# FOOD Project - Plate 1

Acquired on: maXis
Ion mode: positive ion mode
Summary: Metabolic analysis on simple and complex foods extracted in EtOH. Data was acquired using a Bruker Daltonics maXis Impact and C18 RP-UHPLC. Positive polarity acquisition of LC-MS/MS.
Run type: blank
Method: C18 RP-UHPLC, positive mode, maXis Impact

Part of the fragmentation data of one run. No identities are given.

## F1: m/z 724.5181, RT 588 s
over 70%: [184.075]
10 to 30%: [117.091,185.078,438.295,447.295,467.315,505.339,563.380]
up to 10%: [337.275,679.462]

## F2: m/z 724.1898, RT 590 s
over 70%: [184.075]
up to 10%: [117.093,175.136,185.077,337.278,409.277,467.314,505.334,621.425,721.602]

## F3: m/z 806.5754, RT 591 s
over 70%: [146.983,184.076,806.575]
30 to 70%: [601.523,623.505,747.500]
10 to 30%: [86.098,624.511,748.502,803.895]

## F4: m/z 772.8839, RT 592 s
over 70%: [184.075]
30 to 70%: [628.545]
10 to 30%: [117.091,175.135,629.551,710.525,769.598]
up to 10%: [115.076,185.078,770.601]

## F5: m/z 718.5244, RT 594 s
over 70%: [184.075]
30 to 70%: [577.524]
10 to 30%: [578.526]
up to 10%: [117.091,438.297,525.359,621.422,679.469,714.987,715.238]

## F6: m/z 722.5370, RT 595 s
over 70%: [184.075]
up to 10%: [117.093,185.080,409.273,438.293,467.316,563.385,578.527,679.471,720.591]

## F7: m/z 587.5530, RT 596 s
over 70%: [587.555]
up to 10%: [587.377]

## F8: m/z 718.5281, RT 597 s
over 70%: [184.076]
30 to 70%: [577.524]
10 to 30%: [117.093,578.525]
up to 10%: [175.133,409.278,438.298,447.291,467.319,525.357]

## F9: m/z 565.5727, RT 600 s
over 70%: [282.282,310.313]
30 to 70%: [327.340]
10 to 30%: [281.296,283.286,299.309,309.328,311.317,565.572]
up to 10%: [300.309]

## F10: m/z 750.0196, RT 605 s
over 70%: [184.075]
up to 10%: [117.092,133.088,175.135,185.079,233.176,389.308,605.549,746.609,747.616]

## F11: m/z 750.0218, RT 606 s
over 70%: [184.075]
10 to 30%: [117.091,175.133]
up to 10%: [99.080,157.125,185.080,389.253,389.311,605.547,747.617]

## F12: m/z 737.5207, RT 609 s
over 70%: [306.282]
10 to 30%: [115.076,117.092,144.079,175.134,307.282,380.256,438.289,447.296,563.378]

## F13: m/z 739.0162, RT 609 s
over 70%: [306.282]
10 to 30%: [117.091,175.136,233.178,307.285,438.293,447.295,603.538,736.751,737.503]

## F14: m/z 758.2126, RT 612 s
over 70%: [184.075]
up to 10%: [99.081,117.091,175.136,185.079,438.286,457.237,460.301,467.312,518.344]

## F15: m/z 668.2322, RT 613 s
over 70%: [475.311,563.371]
30 to 70%: [81.034,117.091,391.234,410.261,417.266,424.276,446.284,599.391]

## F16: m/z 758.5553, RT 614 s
over 70%: [184.075]
up to 10%: [99.081,115.076,117.093,175.134,185.079,409.269,431.285,457.238,489.325]

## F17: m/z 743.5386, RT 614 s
over 70%: [184.075,306.282,603.541,740.252,740.507]
30 to 70%: [117.091,175.134,604.545,740.003,740.760]

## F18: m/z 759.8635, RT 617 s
over 70%: [184.075,759.861]
10 to 30%: [431.282]
up to 10%: [117.091,373.244,380.250,409.273,457.235,467.313,496.333]

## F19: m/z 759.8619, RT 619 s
over 70%: [184.075,759.863]
10 to 30%: [457.232]
up to 10%: [117.090,409.271,431.281,460.811,467.312,525.352,679.464]

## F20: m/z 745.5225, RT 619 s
over 70%: [745.523]
10 to 30%: [117.092,184.075,409.269,438.293,467.316,563.379,621.422,679.463,737.511]

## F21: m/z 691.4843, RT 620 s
over 70%: [99.081,117.093,175.134,177.116,409.271,438.291,496.341,505.339,583.411,669.406]

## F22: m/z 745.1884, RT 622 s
over 70%: [745.187]
10 to 30%: [117.092,175.136,184.076,409.272,438.289,447.299,467.310,525.357,679.459]

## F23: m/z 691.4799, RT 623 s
over 70%: [447.296,467.307,496.336,525.359,554.379]
30 to 70%: [157.102,389.255,409.268,583.388,621.418]

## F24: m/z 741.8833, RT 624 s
over 70%: [740.000,740.251]
30 to 70%: [175.136,409.271,438.295,447.297,467.314,505.339,679.463,737.508]

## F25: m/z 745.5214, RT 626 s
over 70%: [745.522]
10 to 30%: [117.092,380.251,409.270,438.294,447.296,467.312,496.336,525.356,737.509]

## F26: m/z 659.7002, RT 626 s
over 70%: [659.703]
10 to 30%: [117.094,446.291]
up to 10%: [89.060,115.077,175.137,389.259,395.265,525.857,641.445]

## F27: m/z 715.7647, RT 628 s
over 70%: [117.092,233.178]
30 to 70%: [133.087,157.125,175.135,475.313,504.337,541.359,563.366,606.403]

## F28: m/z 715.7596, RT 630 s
over 70%: [117.093,482.323,628.423]
30 to 70%: [177.114,233.180,417.265,446.288,468.308,599.388,635.425]

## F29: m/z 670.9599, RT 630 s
over 70%: [670.959]
10 to 30%: [117.094,371.239,389.250,438.295,467.317,496.340,505.333,583.405,621.419]

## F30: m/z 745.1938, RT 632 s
over 70%: [745.191]
10 to 30%: [438.292]
up to 10%: [117.092,389.258,409.275,447.299,467.315,496.335,505.342,737.514]

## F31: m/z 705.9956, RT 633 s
over 70%: [117.094,703.489,703.728]
30 to 70%: [133.087,175.136,233.177,467.314,504.333,555.369,599.397]

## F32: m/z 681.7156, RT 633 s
over 70%: [681.720]
10 to 30%: [117.095,438.295,447.293,467.318,496.341,554.382,672.448,679.470]
up to 10%: [583.404]

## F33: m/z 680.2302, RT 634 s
over 70%: [389.253,409.273,438.293,525.355,625.388]
30 to 70%: [380.252,496.339,496.842,505.346,554.886]

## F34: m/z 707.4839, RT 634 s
over 70%: [707.484]
10 to 30%: [117.093,519.337]
up to 10%: [177.118,432.278,497.326,511.338,526.344,534.355,562.884]

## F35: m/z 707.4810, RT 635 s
over 70%: [707.483]
up to 10%: [87.046,117.095,133.086,175.135,403.253,447.296,475.318,483.316,642.434]

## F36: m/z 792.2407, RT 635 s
over 70%: [117.092,175.137,467.315,482.320,745.184,788.529]
30 to 70%: [419.264,496.337,651.446,788.284]

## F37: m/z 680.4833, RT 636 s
over 70%: [467.315,496.340,525.364,554.380,556.362]
30 to 70%: [411.252,438.301,467.816,554.890,614.405]

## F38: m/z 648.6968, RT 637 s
over 70%: [648.699]
up to 10%: [99.083,117.091,380.253,417.273,438.299,460.305,496.341,505.342,555.383]

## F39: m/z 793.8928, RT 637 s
over 70%: [793.891]
up to 10%: [99.081,157.124,175.136,424.279,467.321,525.358,598.404,621.429,777.040]

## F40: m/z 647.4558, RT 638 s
over 70%: [525.360]
30 to 70%: [115.075,313.205,380.254,409.272,460.309,482.335,489.336,496.332,583.413]

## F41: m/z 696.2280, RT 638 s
over 70%: [696.226]
10 to 30%: [117.092,133.089,692.725,692.979,693.468]
up to 10%: [175.136,417.267,475.314,483.316]

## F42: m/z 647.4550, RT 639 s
over 70%: [117.095,525.358]
30 to 70%: [87.046,115.075,409.273,432.778,433.286,438.296,497.341,609.385]

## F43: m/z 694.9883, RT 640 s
over 70%: [504.338,692.233,692.476,692.730,693.467]
30 to 70%: [117.092,446.297,468.310,691.984,692.980]

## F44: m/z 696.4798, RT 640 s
over 70%: [696.480]
10 to 30%: [133.087,555.370,692.974,693.470]
up to 10%: [403.255,425.264,446.292,504.342,693.237]

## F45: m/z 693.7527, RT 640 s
over 70%: [117.094,133.088,175.139,388.249,454.294,475.315,577.385,649.445,691.967,692.245]

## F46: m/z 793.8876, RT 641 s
over 70%: [793.892]
up to 10%: [117.093,431.284,438.293,447.298,467.314,482.326,482.828,511.340,569.383]

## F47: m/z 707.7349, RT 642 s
over 70%: [707.735]
10 to 30%: [89.060,99.085,117.094,133.085,460.309,548.369,562.381,563.372,695.975]

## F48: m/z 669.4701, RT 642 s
over 70%: [525.361,554.375,666.843]
30 to 70%: [117.093,380.249,438.297,496.341,583.905,612.415,621.420]

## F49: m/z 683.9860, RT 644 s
over 70%: [681.470,681.722]
30 to 70%: [681.219,681.849,681.967]
10 to 30%: [475.318,681.657,682.219,682.257,682.481]

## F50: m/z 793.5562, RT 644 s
over 70%: [793.556]
10 to 30%: [777.034]
up to 10%: [157.124,175.136,380.254,395.256,453.297,467.313,518.351,540.368]

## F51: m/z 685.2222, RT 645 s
over 70%: [685.221]
10 to 30%: [117.093,482.322,504.339,562.375,681.464,681.724,681.863,681.972,682.218]

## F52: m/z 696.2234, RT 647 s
over 70%: [696.223]
up to 10%: [117.092,133.087,409.267,446.293,468.303,475.309,482.317,497.323,606.389]

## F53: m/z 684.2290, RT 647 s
over 70%: [681.465]
30 to 70%: [681.218,681.715,682.463]
10 to 30%: [117.091,583.402,598.414,637.420,680.967,681.650]

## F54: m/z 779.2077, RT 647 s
over 70%: [779.206]
30 to 70%: [776.774,777.024]
10 to 30%: [489.332,776.527,777.276,777.524]
up to 10%: [679.469,737.509,765.761]

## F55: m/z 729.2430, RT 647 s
over 70%: [729.242]
10 to 30%: [117.092,409.772,438.289]
up to 10%: [371.243,447.302,467.318,525.353,564.357,583.401]

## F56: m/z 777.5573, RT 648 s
over 70%: [117.092,525.359]
30 to 70%: [233.178,371.240,380.243,409.275,438.290,467.317,505.333,547.369]

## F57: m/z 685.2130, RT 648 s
over 70%: [685.211]
10 to 30%: [681.652]
up to 10%: [117.091,395.247,424.278,453.292,468.293,577.368,681.448,682.047]

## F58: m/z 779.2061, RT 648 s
over 70%: [779.204]
30 to 70%: [776.771]
10 to 30%: [776.517,777.022,777.276]
up to 10%: [402.260,409.269,438.290,467.308,777.515]

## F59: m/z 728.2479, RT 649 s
over 70%: [117.091,380.252,438.292,467.306]
30 to 70%: [186.125,461.289,525.355,525.855,699.418,707.728]

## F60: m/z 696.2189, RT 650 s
over 70%: [696.218]
up to 10%: [99.080,117.092,133.085,175.135,233.176,525.356,554.366,570.364,591.387]

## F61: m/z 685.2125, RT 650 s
over 70%: [685.211]
10 to 30%: [417.268,681.653]
up to 10%: [133.085,157.120,175.133,439.279,533.347,649.430,682.056]

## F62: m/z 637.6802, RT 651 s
over 70%: [637.683]
up to 10%: [380.233,435.282,438.292,467.309,489.318,504.324,526.347,554.873,583.400]

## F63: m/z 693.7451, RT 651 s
over 70%: [690.657]
30 to 70%: [117.091,373.237,388.243,525.353,549.360,554.378,555.363,612.416,690.459]

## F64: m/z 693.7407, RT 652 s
over 70%: [117.091,690.651]
30 to 70%: [89.059,403.251,460.297,504.325,518.345,525.349,621.406,691.967]

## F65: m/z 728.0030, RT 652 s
over 70%: [117.092,389.248,409.265,554.375,696.479,707.719]
30 to 70%: [175.133,438.292,467.307,707.473]

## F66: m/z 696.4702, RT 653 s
over 70%: [696.469]
up to 10%: [117.090,409.267,431.281,433.275,519.339,525.348,563.372,614.398,621.409]

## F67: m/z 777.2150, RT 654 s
over 70%: [117.091,431.277,447.297,460.300,460.805,489.322,679.460,737.502]
30 to 70%: [489.823,621.415]

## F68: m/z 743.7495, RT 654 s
over 70%: [743.751]
30 to 70%: [740.495]
10 to 30%: [117.090,740.245,740.739]
up to 10%: [175.133,233.173,729.240,739.994,740.986]

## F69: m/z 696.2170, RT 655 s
over 70%: [696.216]
up to 10%: [117.093,389.247,489.322,525.850,547.368,554.376,585.375,592.373,679.447]

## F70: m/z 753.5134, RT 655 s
over 70%: [99.081,117.090,175.135,505.331,549.344,621.414,740.493,750.998,751.263,751.503]

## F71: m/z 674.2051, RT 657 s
over 70%: [674.205]
up to 10%: [89.058,117.093,410.257,446.287,453.293,511.334,613.412,642.922,670.706]

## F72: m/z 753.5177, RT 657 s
over 70%: [709.376]
30 to 70%: [117.093,438.290,496.333,710.380,711.382,750.498,751.254,751.508,751.882]

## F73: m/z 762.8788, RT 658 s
over 70%: [409.263,438.291]
30 to 70%: [175.132,447.293,496.326,505.333,563.377,583.895,743.999,744.254]

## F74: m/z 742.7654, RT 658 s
over 70%: [739.997,740.241]
30 to 70%: [117.091,133.085,157.123,585.383,739.009,739.490,739.734,740.504]

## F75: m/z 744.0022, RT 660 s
over 70%: [743.999]
up to 10%: [87.045,99.081,431.276,541.346,606.407,737.495,740.241,740.490,740.747]

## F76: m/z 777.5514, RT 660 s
over 70%: [175.133,409.269,554.378]
30 to 70%: [447.291,489.319,496.323,505.334,583.402,679.457,744.000]

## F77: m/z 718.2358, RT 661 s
over 70%: [718.235]
10 to 30%: [115.075,175.132,438.292,467.306,496.325,525.356,612.411,612.914,685.216]

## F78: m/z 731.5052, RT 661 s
over 70%: [728.992,729.243,729.486]
30 to 70%: [729.739]
10 to 30%: [175.134,696.216,696.469,728.495,728.748,729.983]

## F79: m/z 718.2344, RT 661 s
over 70%: [718.230]
10 to 30%: [117.091,175.133,438.278,467.309,496.325,525.344,525.861,554.372,679.461]

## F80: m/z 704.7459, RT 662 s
over 70%: [438.289,467.311,496.335,525.353,685.211,685.459]
30 to 70%: [409.265,433.262,447.289,554.375]

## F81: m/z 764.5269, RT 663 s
over 70%: [764.528]
up to 10%: [99.081,409.270,409.768,438.286,467.310,496.328,525.353,621.421,679.457]

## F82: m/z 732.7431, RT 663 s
over 70%: [732.743]
10 to 30%: [696.471,729.243,729.491,729.733]
up to 10%: [117.092,526.338,700.474,718.735,728.981]

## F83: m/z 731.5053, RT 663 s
over 70%: [728.988,729.243,729.491]
30 to 70%: [99.079,718.230,728.485,728.744,729.744,729.994]
10 to 30%: [695.978]

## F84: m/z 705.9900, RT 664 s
over 70%: [438.288,467.814,525.352,554.371]
30 to 70%: [389.246,409.270,578.870,641.434,670.459,685.457]

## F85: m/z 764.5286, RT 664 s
over 70%: [764.528]
10 to 30%: [467.308]
up to 10%: [117.092,389.254,409.265,438.290,447.295,496.327,554.372,737.500]

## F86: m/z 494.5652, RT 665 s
over 70%: [494.565]
up to 10%: [132.989,242.285,270.284,492.511]

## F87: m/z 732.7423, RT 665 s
over 70%: [732.742]
10 to 30%: [729.242]
up to 10%: [117.089,410.254,425.269,621.407,696.465,728.990,729.487,729.750]

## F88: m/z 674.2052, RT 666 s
over 70%: [674.206]
up to 10%: [402.256,425.261,446.284,518.342,533.341,540.357,547.364,621.423,665.438]

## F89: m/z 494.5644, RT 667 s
over 70%: [494.564]
up to 10%: [158.965,256.265,270.279,492.548]

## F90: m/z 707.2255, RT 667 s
over 70%: [707.225]
10 to 30%: [438.287,467.311,496.323,525.350,704.868,705.067,705.262]
up to 10%: [578.365,704.671]

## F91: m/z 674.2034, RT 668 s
over 70%: [674.205]
up to 10%: [233.178,467.311,489.319,496.330,497.326,512.324,554.366,583.389,670.958]

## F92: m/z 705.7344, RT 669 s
over 70%: [438.284,467.314,496.330,505.333,685.464]
30 to 70%: [99.081,380.247,409.264,679.460,685.718]

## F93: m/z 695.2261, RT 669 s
over 70%: [554.384]
30 to 70%: [117.088,389.251,409.776,447.292,467.308,496.832,525.352,583.392,679.461]

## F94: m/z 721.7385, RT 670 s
over 70%: [721.738]
10 to 30%: [718.231,718.482,718.732]
up to 10%: [446.287,555.362,707.473,717.983,719.881,720.076]

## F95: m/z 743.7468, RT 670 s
over 70%: [743.750]
up to 10%: [115.077,166.091,438.287,467.297,598.397,613.412,732.490,732.744,740.490]

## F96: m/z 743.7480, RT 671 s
over 70%: [743.750]
10 to 30%: [186.125]
up to 10%: [117.090,188.099,518.341,525.850,585.361,679.476,732.480,740.496]

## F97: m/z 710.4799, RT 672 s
over 70%: [706.979,707.223,707.473,710.476]
30 to 70%: [707.724,707.975]
10 to 30%: [695.963,696.216,696.468,708.236]

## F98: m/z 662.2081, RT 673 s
over 70%: [117.091,659.945]
30 to 70%: [175.134,233.177,403.253,489.321,548.868,658.940,659.438,659.695]

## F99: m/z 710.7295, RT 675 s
over 70%: [710.730]
30 to 70%: [707.224,707.478]
10 to 30%: [696.208,706.976,707.729]
up to 10%: [577.369,606.397,657.430,696.707]

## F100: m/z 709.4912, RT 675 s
over 70%: [706.974,707.220,707.477]
30 to 70%: [706.729,707.727]
10 to 30%: [117.093,497.329,696.223,706.489,707.982]
